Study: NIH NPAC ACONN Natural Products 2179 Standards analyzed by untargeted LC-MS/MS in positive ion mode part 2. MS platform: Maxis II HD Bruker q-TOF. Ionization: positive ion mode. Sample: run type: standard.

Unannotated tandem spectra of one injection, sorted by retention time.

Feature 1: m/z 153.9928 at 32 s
78.996 ... 70
79.019 ... 20
88.970 ... 12
90.951 ... 15
97.007 ... 100
101.013 ... 28
102.012 ... 13
104.993 ... 21
108.961 ... 16
108.989 ... 37
110.008 ... 31
122.952 ... 14
123.013 ... 15
123.975 ... 13
123.991 ... 19
124.006 ... 29
134.917 ... 17
140.982 ... 17

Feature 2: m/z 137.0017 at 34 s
77.978 ... 5
78.011 ... 6
78.992 ... 5
86.003 ... 27
86.063 ... 4
86.992 ... 75
88.001 ... 6
95.009 ... 100
95.041 ... 4
95.093 ... 4
96.000 ... 56
102.953 ... 10
104.013 ... 59
105.005 ... 7
116.006 ... 12
120.963 ... 7
125.010 ... 5

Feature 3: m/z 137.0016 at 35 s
69.998 ... 6
76.998 ... 8
77.987 ... 27
86.003 ... 46
86.993 ... 90
87.927 ... 6
87.997 ... 5
95.008 ... 100
95.999 ... 97
97.005 ... 14
99.006 ... 11
104.014 ... 21
109.988 ... 4
113.018 ... 5
116.004 ... 12
118.948 ... 7
125.005 ... 11

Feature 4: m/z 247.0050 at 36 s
90.902 ... 8
109.976 ... 8
125.000 ... 13
125.971 ... 9
140.997 ... 16
143.011 ... 24
143.985 ... 23
153.894 ... 11
159.007 ... 100
168.917 ... 16
168.992 ... 39
171.904 ... 27
186.927 ... 45
187.004 ... 58
189.916 ... 6

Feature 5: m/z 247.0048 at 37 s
90.903 ... 8
97.011 ... 5
99.003 ... 7
108.914 ... 5
109.973 ... 5
125.001 ... 35
125.974 ... 8
140.996 ... 21
143.011 ... 55
143.984 ... 34
153.893 ... 24
159.007 ... 100
168.918 ... 15
168.993 ... 24
171.905 ... 28
186.929 ... 39
187.003 ... 54
189.917 ... 8

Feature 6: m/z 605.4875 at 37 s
123.990 ... 9
137.923 ... 10
150.948 ... 8
152.948 ... 64
153.945 ... 7
155.936 ... 14
170.957 ... 97
173.943 ... 10
175.988 ... 9
188.965 ... 9
247.931 ... 10
536.481 ... 9
545.489 ... 100
545.992 ... 14
546.484 ... 6
565.966 ... 12
575.491 ... 13
575.998 ... 6

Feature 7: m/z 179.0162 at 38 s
79.021 ... 7
90.947 ... 5
97.003 ... 14
97.995 ... 4
101.004 ... 56
106.011 ... 5
110.010 ... 8
124.963 ... 8
134.955 ... 11
134.993 ... 4
140.011 ... 60
142.977 ... 17
143.982 ... 16
159.006 ... 100

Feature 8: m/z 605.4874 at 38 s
137.920 ... 7
150.950 ... 9
152.947 ... 51
155.933 ... 22
168.961 ... 6
170.958 ... 100
172.948 ... 6
173.945 ... 10
188.969 ... 15
247.936 ... 6
321.925 ... 8
536.480 ... 15
545.490 ... 91
545.990 ... 40
565.966 ... 12
566.476 ... 8
566.979 ... 7
575.490 ... 16

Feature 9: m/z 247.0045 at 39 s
80.995 ... 4
90.903 ... 15
97.004 ... 7
99.004 ... 5
108.914 ... 8
125.000 ... 13
140.996 ... 12
143.011 ... 59
143.984 ... 33
153.895 ... 18
159.008 ... 100
168.916 ... 22
168.992 ... 22
171.903 ... 41
186.928 ... 49
187.001 ... 53
189.915 ... 5
204.938 ... 5

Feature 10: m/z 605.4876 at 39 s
123.993 ... 7
137.923 ... 9
152.949 ... 55
154.943 ... 7
155.932 ... 23
168.960 ... 10
170.958 ... 100
171.949 ... 6
173.946 ... 7
188.969 ... 24
247.938 ... 10
489.481 ... 7
545.486 ... 77
545.993 ... 23
546.493 ... 16
565.984 ... 9
566.485 ... 9
575.485 ... 18

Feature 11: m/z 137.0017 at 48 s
74.012 ... 4
76.998 ... 7
77.988 ... 19
85.931 ... 6
85.968 ... 6
86.006 ... 26
86.993 ... 100
87.928 ... 10
87.997 ... 13
95.009 ... 96
95.998 ... 78
104.014 ... 49
105.017 ... 7
116.006 ... 34
125.010 ... 12

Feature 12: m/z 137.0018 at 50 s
76.998 ... 5
77.987 ... 25
86.003 ... 28
86.992 ... 75
87.924 ... 4
87.993 ... 7
94.981 ... 9
95.009 ... 100
95.967 ... 6
95.999 ... 46
99.006 ... 10
104.015 ... 29
107.003 ... 8
108.010 ... 7
116.006 ... 13
125.011 ... 14

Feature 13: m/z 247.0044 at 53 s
90.903 ... 17
108.914 ... 14
125.001 ... 36
140.995 ... 31
143.012 ... 54
143.984 ... 30
153.896 ... 35
159.008 ... 100
160.011 ... 10
161.005 ... 8
168.919 ... 20
168.990 ... 22
171.905 ... 46
171.977 ... 11
186.904 ... 9
186.927 ... 44
187.002 ... 79
189.916 ... 15

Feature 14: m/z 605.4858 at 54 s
95.011 ... 13
137.922 ... 8
152.947 ... 54
155.935 ... 17
168.962 ... 9
170.958 ... 89
173.944 ... 17
175.995 ... 8
188.967 ... 18
247.937 ... 15
527.478 ... 7
536.488 ... 7
545.491 ... 100
545.996 ... 21
546.492 ... 19
565.978 ... 12
566.488 ... 8
575.989 ... 8

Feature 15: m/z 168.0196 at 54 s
78.012 ... 19
79.000 ... 13
88.018 ... 8
91.984 ... 10
92.993 ... 12
96.029 ... 7
99.009 ... 11
100.002 ... 100
100.993 ... 15
101.007 ... 33
101.999 ... 81
102.969 ... 9
108.017 ... 79
109.006 ... 41
110.011 ... 17
111.005 ... 12
138.019 ... 38
138.992 ... 15

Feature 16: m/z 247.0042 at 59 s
90.904 ... 9
99.003 ... 7
125.001 ... 29
125.973 ... 6
126.923 ... 6
140.993 ... 22
143.014 ... 39
143.984 ... 35
153.893 ... 28
157.016 ... 6
159.007 ... 100
168.917 ... 25
168.991 ... 25
171.903 ... 33
185.007 ... 6
186.929 ... 55
187.002 ... 69
189.916 ... 20

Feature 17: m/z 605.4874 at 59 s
137.925 ... 18
152.948 ... 60
153.942 ... 7
154.009 ... 7
155.935 ... 41
170.956 ... 100
175.987 ... 7
188.970 ... 11
247.931 ... 11
248.919 ... 11
433.945 ... 9
536.489 ... 8
545.492 ... 49
545.981 ... 29
546.494 ... 11
565.970 ... 9
566.476 ... 8
575.482 ... 28

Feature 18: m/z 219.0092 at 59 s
97.014 ... 6
110.984 ... 5
120.001 ... 4
129.006 ... 9
134.955 ... 7
140.996 ... 18
143.984 ... 47
144.971 ... 4
152.967 ... 6
158.956 ... 13
158.986 ... 13
159.007 ... 100
177.015 ... 5
201.000 ... 10
219.011 ... 14

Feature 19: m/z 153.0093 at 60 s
78.999 ... 12
79.019 ... 6
97.008 ... 100
100.004 ... 15
101.014 ... 20
104.960 ... 6
104.994 ... 15
109.010 ... 8
110.018 ... 23
116.953 ... 7
118.017 ... 46
122.969 ... 7
123.009 ... 26
135.932 ... 7
139.001 ... 5
140.980 ... 45
141.017 ... 20
141.988 ... 16

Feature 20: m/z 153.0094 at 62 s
78.995 ... 23
88.990 ... 13
90.948 ... 15
90.980 ... 12
97.007 ... 100
104.956 ... 6
104.992 ... 6
106.974 ... 12
109.008 ... 13
110.018 ... 14
118.018 ... 13
120.988 ... 7
123.009 ... 30
137.019 ... 7
139.000 ... 8
140.980 ... 13
141.016 ... 43
142.983 ... 7

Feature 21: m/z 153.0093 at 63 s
78.996 ... 18
79.019 ... 7
90.977 ... 13
91.952 ... 6
97.007 ... 100
101.011 ... 12
104.998 ... 19
108.991 ... 15
109.012 ... 11
110.019 ... 11
111.022 ... 5
112.022 ... 6
118.016 ... 10
123.007 ... 17
139.005 ... 10
140.981 ... 25
141.017 ... 38
141.987 ... 8

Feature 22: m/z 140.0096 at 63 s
78.996 ... 80
88.991 ... 9
93.058 ... 13
95.024 ... 7
97.008 ... 80
99.004 ... 100
104.958 ... 10
110.984 ... 9
117.015 ... 24
118.018 ... 17
119.011 ... 10
122.968 ... 8
124.965 ... 8
125.947 ... 10
125.976 ... 19
126.997 ... 8
129.970 ... 7
138.013 ... 8

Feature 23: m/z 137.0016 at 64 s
76.996 ... 10
77.988 ... 32
78.985 ... 10
86.002 ... 28
86.932 ... 11
86.971 ... 10
86.993 ... 64
87.998 ... 11
90.000 ... 10
95.010 ... 100
95.999 ... 91
97.000 ... 10
99.008 ... 9
104.014 ... 51
105.002 ... 8
108.013 ... 14
109.993 ... 10
125.009 ... 10

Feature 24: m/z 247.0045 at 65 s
90.904 ... 14
108.915 ... 24
109.977 ... 7
120.937 ... 5
125.002 ... 14
140.996 ... 15
143.012 ... 56
143.984 ... 46
153.897 ... 33
159.007 ... 100
168.919 ... 16
168.992 ... 39
171.905 ... 42
186.927 ... 59
187.002 ... 74
189.923 ... 9
204.938 ... 6
208.112 ... 5

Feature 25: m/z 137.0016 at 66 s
73.977 ... 5
74.882 ... 7
77.987 ... 24
80.012 ... 5
86.001 ... 34
86.993 ... 71
88.991 ... 5
89.998 ... 6
95.009 ... 100
95.999 ... 65
104.015 ... 65
107.999 ... 5
116.007 ... 20
125.009 ... 7

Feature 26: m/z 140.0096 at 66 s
78.997 ... 65
80.993 ... 41
87.005 ... 20
96.980 ... 21
97.008 ... 100
99.003 ... 55
100.007 ... 10
101.994 ... 29
102.999 ... 13
106.953 ... 20
106.989 ... 12
108.971 ... 19
109.964 ... 13
109.978 ... 16
120.983 ... 11
124.967 ... 39
125.954 ... 10
126.984 ... 15

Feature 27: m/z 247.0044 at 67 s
90.905 ... 4
99.002 ... 5
108.912 ... 9
125.001 ... 15
126.923 ... 7
140.995 ... 12
143.011 ... 29
143.986 ... 10
153.895 ... 22
157.010 ... 8
159.007 ... 100
168.918 ... 20
168.992 ... 15
171.906 ... 38
186.928 ... 48
187.003 ... 50
189.913 ... 10
204.936 ... 7

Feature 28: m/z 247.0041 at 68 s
90.903 ... 12
108.913 ... 17
125.000 ... 10
125.971 ... 7
126.924 ... 7
140.996 ... 22
143.011 ... 51
143.982 ... 24
153.896 ... 35
159.007 ... 100
168.918 ... 45
168.989 ... 37
171.905 ... 38
173.888 ... 7
186.926 ... 57
187.002 ... 78
189.918 ... 7
204.942 ... 8

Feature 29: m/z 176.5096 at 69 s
76.998 ... 5
86.003 ... 33
86.993 ... 10
95.009 ... 100
96.001 ... 15
104.014 ... 44
116.006 ... 20
125.010 ... 8
146.007 ... 10

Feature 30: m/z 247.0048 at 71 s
90.904 ... 11
97.005 ... 7
108.912 ... 9
125.000 ... 13
125.976 ... 11
126.924 ... 6
127.989 ... 6
140.994 ... 8
142.974 ... 7
143.012 ... 38
143.984 ... 27
153.894 ... 35
159.007 ... 100
168.918 ... 17
168.990 ... 17
171.903 ... 21
186.928 ... 50
187.001 ... 44

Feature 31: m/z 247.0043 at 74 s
90.903 ... 20
108.915 ... 12
125.001 ... 27
126.928 ... 6
140.995 ... 20
143.012 ... 51
143.983 ... 40
153.895 ... 32
153.973 ... 6
159.007 ... 100
168.917 ... 13
168.990 ... 35
171.905 ... 32
171.979 ... 7
173.908 ... 8
186.929 ... 63
187.003 ... 77
189.916 ... 10

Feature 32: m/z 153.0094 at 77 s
78.997 ... 27
79.021 ... 14
92.980 ... 7
97.006 ... 100
100.995 ... 8
101.014 ... 20
104.974 ... 9
104.995 ... 8
108.992 ... 16
109.010 ... 12
110.018 ... 12
118.017 ... 28
122.968 ... 12
138.999 ... 9
140.980 ... 37
141.018 ... 25
141.988 ... 9
142.979 ... 9

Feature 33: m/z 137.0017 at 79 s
76.996 ... 6
86.002 ... 11
86.993 ... 19
95.009 ... 66
95.998 ... 100
100.000 ... 5
100.991 ... 7
102.953 ... 4
104.014 ... 43
105.000 ... 6
108.011 ... 7
116.005 ... 10
117.999 ... 5
125.006 ... 6

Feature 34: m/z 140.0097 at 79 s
79.002 ... 22
79.019 ... 29
88.994 ... 49
90.990 ... 15
97.007 ... 100
99.003 ... 68
104.994 ... 13
105.963 ... 16
106.950 ... 13
106.963 ... 19
108.973 ... 41
115.016 ... 12
119.014 ... 23
119.999 ... 21
120.986 ... 12
124.964 ... 54
124.997 ... 18
127.989 ... 12

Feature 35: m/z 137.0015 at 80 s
77.985 ... 24
80.012 ... 6
86.003 ... 16
86.994 ... 63
88.970 ... 5
92.994 ... 4
94.917 ... 5
94.951 ... 7
95.009 ... 100
95.107 ... 5
95.998 ... 44
97.005 ... 10
104.015 ... 32
105.005 ... 5
116.010 ... 11
118.003 ... 5
125.012 ... 7

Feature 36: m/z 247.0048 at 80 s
90.904 ... 22
124.982 ... 5
125.002 ... 18
125.972 ... 5
127.980 ... 5
140.998 ... 34
143.013 ... 39
143.983 ... 45
153.894 ... 37
159.007 ... 100
168.919 ... 14
168.993 ... 24
171.904 ... 50
172.907 ... 5
186.929 ... 52
187.002 ... 68
189.918 ... 10
204.940 ... 6

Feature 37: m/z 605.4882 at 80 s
137.922 ... 23
152.947 ... 44
155.933 ... 26
170.958 ... 100
173.939 ... 17
175.987 ... 9
188.973 ... 10
247.938 ... 15
489.469 ... 9
536.478 ... 16
545.490 ... 98
545.988 ... 35
546.484 ... 14
565.981 ... 13
566.484 ... 26
566.979 ... 12
575.484 ... 15
575.993 ... 9

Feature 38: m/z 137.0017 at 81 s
72.088 ... 7
76.996 ... 8
77.987 ... 42
78.984 ... 9
80.013 ... 7
81.872 ... 4
86.003 ... 28
86.993 ... 58
87.060 ... 4
87.999 ... 11
95.009 ... 100
95.999 ... 83
97.005 ... 15
99.007 ... 12
104.014 ... 56
116.006 ... 13

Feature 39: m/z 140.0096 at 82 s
78.992 ... 17
95.960 ... 7
95.998 ... 14
97.008 ... 100
99.004 ... 65
106.953 ... 10
116.967 ... 8
118.017 ... 10
119.011 ... 10
121.942 ... 7
122.970 ... 33
124.967 ... 31
126.995 ... 6
140.006 ... 6

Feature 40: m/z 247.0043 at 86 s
97.006 ... 5
99.002 ... 13
109.976 ... 7
125.002 ... 13
126.928 ... 5
140.997 ... 22
143.012 ... 38
143.983 ... 50
153.893 ... 29
159.006 ... 100
168.918 ... 30
168.991 ... 46
171.905 ... 30
172.903 ... 5
186.929 ... 60
187.002 ... 69
188.001 ... 5
189.914 ... 15

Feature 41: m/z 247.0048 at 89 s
90.904 ... 16
108.915 ... 9
125.002 ... 15
140.996 ... 18
143.013 ... 22
143.983 ... 15
153.893 ... 13
159.007 ... 100
168.920 ... 14
168.992 ... 17
171.905 ... 31
171.993 ... 4
186.928 ... 38
187.003 ... 57
189.915 ... 15
204.937 ... 8

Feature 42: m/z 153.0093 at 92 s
78.997 ... 54
97.008 ... 100
100.943 ... 16
101.013 ... 21
104.964 ... 15
104.994 ... 25
106.973 ... 17
108.990 ... 12
109.012 ... 13
110.018 ... 12
117.003 ... 16
118.018 ... 16
122.970 ... 13
123.010 ... 38
140.982 ... 35
141.017 ... 28
143.967 ... 17
150.967 ... 14

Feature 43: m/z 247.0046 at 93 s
90.902 ... 21
125.001 ... 22
125.972 ... 10
140.999 ... 9
143.012 ... 52
143.985 ... 53
153.894 ... 20
159.008 ... 100
160.012 ... 6
161.006 ... 7
166.991 ... 8
168.918 ... 29
168.990 ... 17
171.906 ... 73
186.928 ... 58
187.002 ... 63
189.914 ... 19
204.939 ... 11

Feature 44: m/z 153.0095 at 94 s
72.932 ... 14
78.995 ... 44
90.945 ... 10
92.008 ... 9
97.008 ... 100
101.014 ... 42
104.995 ... 45
109.014 ... 18
110.020 ... 16
115.015 ... 8
118.014 ... 38
120.944 ... 9
123.008 ... 36
127.003 ... 10
140.980 ... 51
141.018 ... 41
141.986 ... 13
142.996 ... 8

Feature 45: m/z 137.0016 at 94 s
76.999 ... 7
77.988 ... 26
78.994 ... 6
85.913 ... 5
86.003 ... 21
86.993 ... 77
95.008 ... 99
95.998 ... 100
97.004 ... 6
103.991 ... 6
104.014 ... 60
105.018 ... 5
108.996 ... 4
116.006 ... 17
118.948 ... 5
125.013 ... 14

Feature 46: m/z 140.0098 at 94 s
78.996 ... 55
80.995 ... 12
88.100 ... 7
88.993 ... 23
97.007 ... 100
99.006 ... 76
105.965 ... 9
110.009 ... 16
115.019 ... 25
117.015 ... 12
119.008 ... 31
120.987 ... 13
122.983 ... 13
124.968 ... 17
124.997 ... 12
125.971 ... 14
126.999 ... 9
137.952 ... 13

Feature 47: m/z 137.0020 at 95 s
77.988 ... 11
78.994 ... 5
86.004 ... 16
86.992 ... 78
87.931 ... 7
87.990 ... 10
95.010 ... 100
95.998 ... 89
96.995 ... 7
99.005 ... 7
104.014 ... 54
105.003 ... 5
105.026 ... 6
109.994 ... 6
116.006 ... 9
120.004 ... 5
125.009 ... 18
129.005 ... 6

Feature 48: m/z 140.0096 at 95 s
78.991 ... 27
79.023 ... 12
80.947 ... 13
80.991 ... 26
90.992 ... 37
94.924 ... 20
97.006 ... 100
99.002 ... 67
101.996 ... 17
109.003 ... 11
109.976 ... 9
117.011 ... 21
119.016 ... 18
122.936 ... 10
124.966 ... 18
125.957 ... 12
126.972 ... 9
137.023 ... 11

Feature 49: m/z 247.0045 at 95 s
90.904 ... 8
97.010 ... 4
108.915 ... 6
109.979 ... 5
125.002 ... 24
140.996 ... 7
143.011 ... 41
143.983 ... 46
153.895 ... 34
159.007 ... 100
168.909 ... 17
168.990 ... 38
171.904 ... 53
173.904 ... 5
186.927 ... 55
187.003 ... 52
189.916 ... 10
204.939 ... 9

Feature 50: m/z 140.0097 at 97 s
78.998 ... 30
80.964 ... 10
80.992 ... 16
97.008 ... 100
99.003 ... 56
101.002 ... 11
103.975 ... 9
104.961 ... 8
106.008 ... 8
110.019 ... 12
111.000 ... 20
111.952 ... 7
117.010 ... 6
122.969 ... 9
124.966 ... 25
125.942 ... 8
125.972 ... 17
132.001 ... 9

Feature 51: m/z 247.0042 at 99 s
90.904 ... 23
108.915 ... 10
109.976 ... 7
125.002 ... 21
127.987 ... 12
140.997 ... 25
142.993 ... 7
143.012 ... 38
143.985 ... 52
153.894 ... 26
159.008 ... 100
168.916 ... 36
168.990 ... 46
171.904 ... 49
186.929 ... 56
187.001 ... 61
189.917 ... 29
204.939 ... 11

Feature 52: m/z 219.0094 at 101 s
90.948 ... 8
97.005 ... 6
99.003 ... 5
125.976 ... 7
134.957 ... 4
140.994 ... 18
143.931 ... 6
143.983 ... 31
159.007 ... 100
200.999 ... 5
219.009 ... 19

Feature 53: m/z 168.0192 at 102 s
77.981 ... 7
87.019 ... 19
90.007 ... 12
100.002 ... 66
100.940 ... 7
101.009 ... 26
101.996 ... 100
102.995 ... 10
108.017 ... 96
109.006 ... 61
111.002 ... 16
118.012 ... 7
118.999 ... 7
126.947 ... 6
131.007 ... 11
138.020 ... 30
140.002 ... 8
148.975 ... 7

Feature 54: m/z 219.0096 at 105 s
95.012 ... 5
99.002 ... 17
119.986 ... 6
125.973 ... 15
140.995 ... 9
141.984 ... 6
142.973 ... 7
143.982 ... 42
158.956 ... 9
159.006 ... 100
161.009 ... 5
162.004 ... 4
183.134 ... 5
207.985 ... 5
219.007 ... 10

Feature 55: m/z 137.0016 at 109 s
76.997 ... 13
77.963 ... 8
77.984 ... 13
80.010 ... 5
85.979 ... 6
86.004 ... 43
86.992 ... 92
95.009 ... 100
95.105 ... 7
95.857 ... 5
95.972 ... 7
95.999 ... 80
102.955 ... 4
104.012 ... 63
105.004 ... 12
105.939 ... 5
107.001 ... 7
116.006 ... 25

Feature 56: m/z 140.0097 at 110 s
76.967 ... 8
78.995 ... 33
79.020 ... 7
80.992 ... 14
88.989 ... 24
90.000 ... 8
95.013 ... 8
97.008 ... 100
99.003 ... 51
104.119 ... 9
110.010 ... 9
110.986 ... 7
117.015 ... 12
120.979 ... 7
124.964 ... 25
127.008 ... 7
127.952 ... 10
134.961 ... 7

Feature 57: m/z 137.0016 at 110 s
72.940 ... 7
77.988 ... 28
78.014 ... 5
86.002 ... 19
86.992 ... 81
87.998 ... 20
94.981 ... 8
95.009 ... 100
95.999 ... 80
97.009 ... 10
101.007 ... 6
104.015 ... 44
105.006 ... 15
107.968 ... 7
107.989 ... 11
109.987 ... 11
116.005 ... 34
128.122 ... 5

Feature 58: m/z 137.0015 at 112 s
73.984 ... 5
77.987 ... 28
86.003 ... 14
86.993 ... 58
95.009 ... 100
95.981 ... 8
95.999 ... 56
97.000 ... 7
99.003 ... 5
104.014 ... 33
117.006 ... 5
125.010 ... 8

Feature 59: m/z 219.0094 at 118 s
97.010 ... 10
105.013 ... 10
122.033 ... 8
125.977 ... 14
140.997 ... 9
142.976 ... 17
143.934 ... 17
143.983 ... 65
144.059 ... 10
146.094 ... 29
149.044 ... 7
152.019 ... 9
152.966 ... 13
153.929 ... 11
158.956 ... 28
159.008 ... 100
161.995 ... 24
201.009 ... 10

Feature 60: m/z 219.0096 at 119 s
91.053 ... 5
97.008 ... 8
117.013 ... 6
122.946 ... 6
122.983 ... 8
125.976 ... 11
130.971 ... 5
140.997 ... 23
143.931 ... 14
143.982 ... 42
153.925 ... 8
158.955 ... 14
159.007 ... 100
160.952 ... 6
161.006 ... 5
163.040 ... 8
171.007 ... 5
194.965 ... 4

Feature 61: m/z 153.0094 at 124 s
72.999 ... 14
78.978 ... 17
78.996 ... 86
88.991 ... 14
97.009 ... 100
101.014 ... 17
104.960 ... 16
104.996 ... 33
106.995 ... 20
108.991 ... 26
109.011 ... 34
110.018 ... 21
118.015 ... 30
122.969 ... 20
123.009 ... 50
138.993 ... 19
140.980 ... 95
141.017 ... 66

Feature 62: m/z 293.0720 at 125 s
98.974 ... 50
105.071 ... 12
109.064 ... 27
116.985 ... 43
134.997 ... 40
136.931 ... 12
137.064 ... 13
143.096 ... 8
154.938 ... 12
157.018 ... 11
158.999 ... 16
161.063 ... 9
176.992 ... 37
179.072 ... 100
195.001 ... 31
213.013 ... 19
224.065 ... 17
237.009 ... 14

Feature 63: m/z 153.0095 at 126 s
74.931 ... 7
78.995 ... 42
79.021 ... 9
88.992 ... 9
90.948 ... 11
97.007 ... 100
101.014 ... 19
104.995 ... 21
108.990 ... 16
109.009 ... 10
110.019 ... 11
118.018 ... 13
120.937 ... 6
123.008 ... 13
140.981 ... 25
141.014 ... 10
141.987 ... 7
150.962 ... 8

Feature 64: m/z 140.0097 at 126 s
78.998 ... 13
79.023 ... 18
80.025 ... 10
80.994 ... 15
88.992 ... 19
97.008 ... 100
99.002 ... 38
104.971 ... 16
105.964 ... 12
109.010 ... 12
109.976 ... 10
115.015 ... 12
117.014 ... 31
119.017 ... 13
120.020 ... 13
122.986 ... 12
124.962 ... 43
125.974 ... 13

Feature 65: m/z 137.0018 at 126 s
76.999 ... 10
77.986 ... 15
78.991 ... 9
86.003 ... 25
86.993 ... 60
87.995 ... 7
95.009 ... 100
95.999 ... 69
97.003 ... 6
104.014 ... 32
107.001 ... 5
107.990 ... 4
116.004 ... 16
120.964 ... 12
125.010 ... 5

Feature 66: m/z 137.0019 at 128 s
76.997 ... 6
77.987 ... 33
86.002 ... 16
86.993 ... 96
87.928 ... 6
88.000 ... 4
94.971 ... 5
95.009 ... 100
95.999 ... 89
97.004 ... 5
99.005 ... 5
104.016 ... 35
108.989 ... 4
116.005 ... 16
119.999 ... 4
125.013 ... 8

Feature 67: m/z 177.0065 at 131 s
76.997 ... 4
77.994 ... 6
86.004 ... 27
86.994 ... 18
87.994 ... 7
91.056 ... 4
95.009 ... 100
96.005 ... 23
97.005 ... 8
104.014 ... 46
105.014 ... 11
108.996 ... 5
116.006 ... 21
117.005 ... 14
117.999 ... 8
125.009 ... 10
126.009 ... 4

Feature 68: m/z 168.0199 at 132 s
78.009 ... 11
79.002 ... 9
79.022 ... 7
87.018 ... 13
92.991 ... 13
100.000 ... 49
101.003 ... 22
101.999 ... 67
102.996 ... 16
104.010 ... 8
108.017 ... 100
109.007 ... 25
110.008 ... 23
111.002 ... 11
118.012 ... 13
138.018 ... 41
138.989 ... 7
152.000 ... 13

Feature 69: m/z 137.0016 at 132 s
77.987 ... 13
78.014 ... 5
86.002 ... 18
86.993 ... 71
87.993 ... 6
95.009 ... 100
95.999 ... 57
97.002 ... 11
104.015 ... 36
105.005 ... 5
116.005 ... 6
125.013 ... 10

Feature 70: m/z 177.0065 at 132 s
76.998 ... 6
77.988 ... 5
79.020 ... 4
86.003 ... 25
86.995 ... 15
87.998 ... 8
95.009 ... 100
96.006 ... 32
97.004 ... 9
104.015 ... 43
105.013 ... 14
107.001 ... 4
116.006 ... 22
117.004 ... 6
118.001 ... 8
125.010 ... 11
126.008 ... 5
147.005 ... 7

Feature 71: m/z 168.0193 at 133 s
72.933 ... 7
90.949 ... 5
91.985 ... 17
92.992 ... 15
100.000 ... 43
100.999 ... 26
101.999 ... 57
102.972 ... 9
102.999 ... 9
108.016 ... 100
109.006 ... 12
110.007 ... 21
111.004 ... 11
117.024 ... 10
121.989 ... 6
133.988 ... 7
138.019 ... 41
138.992 ... 20

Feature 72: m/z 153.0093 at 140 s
78.996 ... 26
79.014 ... 7
80.033 ... 5
88.995 ... 5
97.007 ... 100
101.015 ... 7
104.996 ... 20
105.967 ... 5
108.958 ... 5
109.013 ... 19
110.018 ... 11
122.969 ... 6
123.008 ... 16
138.998 ... 6
140.982 ... 11
141.014 ... 22
141.988 ... 7
142.995 ... 8

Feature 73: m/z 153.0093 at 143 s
78.997 ... 52
90.979 ... 12
97.007 ... 100
100.007 ... 10
101.009 ... 32
104.959 ... 8
104.995 ... 29
108.992 ... 23
109.011 ... 43
110.017 ... 25
118.021 ... 10
120.991 ... 9
123.008 ... 52
138.999 ... 10
140.982 ... 40
141.016 ... 33
141.991 ... 12
142.995 ... 10

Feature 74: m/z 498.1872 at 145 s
82.064 ... 7
100.076 ... 28
128.070 ... 95
129.075 ... 7
163.041 ... 7
452.184 ... 41
453.185 ... 7
454.184 ... 5
498.192 ... 100
